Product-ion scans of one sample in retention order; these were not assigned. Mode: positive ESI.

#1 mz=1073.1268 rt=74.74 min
    109.1009 60
    184.0732 47
    208.8769 37
    300.2909 74
    377.8248 41
    421.9685 34
    666.7288 47
    687.2991 34
    1055.1500 63
    1073.1404 1000

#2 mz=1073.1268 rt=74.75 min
    688.9713 142
    716.9950 398
    717.9856 309
    817.2612 282
    1010.4231 635
    1037.4554 230
    1038.4355 415
    1054.4459 229
    1055.4272 1000
    1056.4098 547

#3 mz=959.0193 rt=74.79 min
    95.0860 660
    97.1011 984
    99.0800 636
    109.1010 806
    111.1165 781
    123.1169 914
    243.1748 1000
    310.2812 430
    940.0522 560
    941.0216 868

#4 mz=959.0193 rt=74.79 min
    906.2446 122
    923.5886 74
    924.2897 916
    925.0074 36
    940.3580 165
    941.2870 297
    942.2863 1000

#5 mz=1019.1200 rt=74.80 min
    123.1172 597
    212.0025 486
    229.9705 572
    354.2458 554
    406.3280 546
    963.8699 1000

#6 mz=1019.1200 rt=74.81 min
    717.9751 37
    963.4105 65
    964.1588 130
    970.3842 31
    983.3228 104
    984.3749 52
    1001.3246 1000
    1002.2876 80

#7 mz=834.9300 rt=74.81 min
    272.2949 60
    273.2982 42
    300.3261 143
    301.3295 120
    328.3576 45
    329.3607 45
    356.3889 55
    357.3922 58
    816.9175 40
    834.9294 1000

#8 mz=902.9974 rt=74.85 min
    547.7648 43
    591.0023 42
    594.9767 56
    603.7130 105
    618.9286 34
    666.0505 94
    666.9569 180
    884.2976 206
    885.3834 473
    886.2246 1000

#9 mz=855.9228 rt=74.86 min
    573.8408 93
    575.9122 90
    587.8252 96
    603.9636 71
    673.9226 84
    758.1555 95
    772.1666 76
    800.1034 98
    838.1289 1000
    839.1108 100

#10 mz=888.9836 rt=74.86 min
    352.3935 34
    562.6284 37
    576.6442 222
    580.6393 21
    590.6599 63
    604.6754 22
    632.7062 77
    646.7217 73
    870.9727 158
    888.9832 1000

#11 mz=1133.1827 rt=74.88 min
    135.0411 27
    209.1859 37
    294.6940 29
    309.8032 29
    373.6917 28
    797.6552 28
    816.7499 35
    1020.9271 243
    1076.9978 126
    1133.1801 1000

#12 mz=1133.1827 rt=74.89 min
    1021.2891 116
    1076.3004 54
    1077.3076 1000
    1115.4822 108

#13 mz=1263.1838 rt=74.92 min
    1150.4429 81
    1176.5443 92
    1204.5433 180
    1206.7112 157
    1218.6851 102
    1228.6993 106
    1232.6527 87
    1245.7031 460
    1246.6133 1000
    1247.5970 773

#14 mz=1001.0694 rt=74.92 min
    104.0001 215
    184.0727 221
    243.1747 1000
    244.1773 317
    260.9040 187
    272.8372 218
    300.3281 323
    538.5924 351
    725.8600 220
    983.0460 494

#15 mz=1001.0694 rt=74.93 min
    538.8390 116
    927.3145 178
    940.8827 98
    948.3275 96
    965.4554 121
    966.3329 1000
    969.4122 106
    982.3429 114
    983.3292 695
    984.4539 483

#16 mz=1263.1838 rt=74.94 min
    613.6945 85
    1090.5045 78
    1205.5958 73
    1206.5529 63
    1207.8419 63
    1221.9830 108
    1227.6558 97
    1244.5979 355
    1245.6573 1000
    1246.5339 706

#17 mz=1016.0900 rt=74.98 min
    151.8848 127
    189.0912 209
    217.1219 1000
    495.2470 147
    501.6853 153
    739.8825 144
    866.0593 164
    898.5579 153
    980.0262 164
    998.0906 397

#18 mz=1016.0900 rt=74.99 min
    510.8744 71
    956.3425 151
    959.2628 70
    960.3877 132
    980.6860 147
    981.4561 256
    986.3339 71
    997.3558 191
    998.3894 1000
    999.4357 314

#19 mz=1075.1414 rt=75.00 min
    614.6998 195
    964.1749 44
    1008.3591 68
    1016.3541 48
    1018.3348 50
    1020.2406 1000
    1029.1176 144
    1041.4679 46
    1058.2997 665
    1059.2427 103

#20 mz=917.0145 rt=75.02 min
    648.9824 68
    819.2662 81
    857.1876 53
    859.2898 69
    881.6713 57
    882.3607 102
    887.2561 67
    898.3682 189
    899.2616 1000
    900.2220 862

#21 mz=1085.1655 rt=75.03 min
    1025.4425 96
    1029.4497 148
    1037.6351 98
    1038.4769 261
    1039.5299 54
    1049.3811 123
    1050.4928 58
    1066.5833 121
    1067.5011 1000
    1068.4078 243

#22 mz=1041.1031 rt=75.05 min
    981.4686 46
    982.4207 80
    984.3070 52
    986.1799 118
    995.6217 48
    1006.3302 122
    1010.4556 61
    1023.4034 152
    1024.3928 1000
    1025.4039 101

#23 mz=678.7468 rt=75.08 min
    273.2231 128
    301.2450 112
    357.3968 61
    548.9204 111
    590.9174 60
    620.8236 58
    635.0211 58
    660.9769 1000
    661.8985 555

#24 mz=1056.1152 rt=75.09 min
    112.1493 301
    140.1438 382
    149.8657 283
    678.3146 309
    692.7682 287
    746.6625 311
    771.1509 281
    788.9067 320
    999.9825 779
    1038.1008 1000

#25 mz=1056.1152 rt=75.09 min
    789.2133 56
    996.4423 168
    998.4790 86
    1000.1497 451
    1020.4724 216
    1021.4441 75
    1024.3446 54
    1037.8092 383
    1038.4574 1000
    1039.3716 261

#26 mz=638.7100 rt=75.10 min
    324.3623 373
    325.3658 450
    326.3691 81
    329.3608 55
    352.3936 306
    353.3969 494
    354.4000 89
    619.6946 459
    620.6979 207
    638.7090 1000

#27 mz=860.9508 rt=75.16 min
    184.0732 63
    282.3154 118
    298.3112 29
    300.3257 765
    328.3568 58
    338.3776 98
    352.3925 32
    356.3881 545
    842.9433 45
    860.9512 1000

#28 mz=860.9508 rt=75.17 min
    352.6511 49
    577.0253 37
    608.6517 48
    801.0271 44
    815.3119 84
    829.0851 65
    842.4032 257
    843.2511 814
    844.2028 1000
    845.1340 38

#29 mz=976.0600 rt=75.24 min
    201.2431 37
    941.4324 41
    957.3171 90
    958.3464 200
    959.3325 1000
    960.1978 63

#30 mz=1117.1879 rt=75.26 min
    833.2104 78
    865.3748 150
    935.4661 81
    1005.3879 123
    1059.5013 131
    1060.7648 181
    1061.3932 503
    1081.4933 114
    1099.4253 1000
    1100.4447 127

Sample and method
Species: Homo sapiens
MS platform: LTQ Orbitrap Velos
Run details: method: lipidomics LC-MS/MS positive mode, HSS T3 column, LTQ Orbitrap Velos; treatment: mock infection; material: primary human airway epithelial cells; time: 12 h
Study: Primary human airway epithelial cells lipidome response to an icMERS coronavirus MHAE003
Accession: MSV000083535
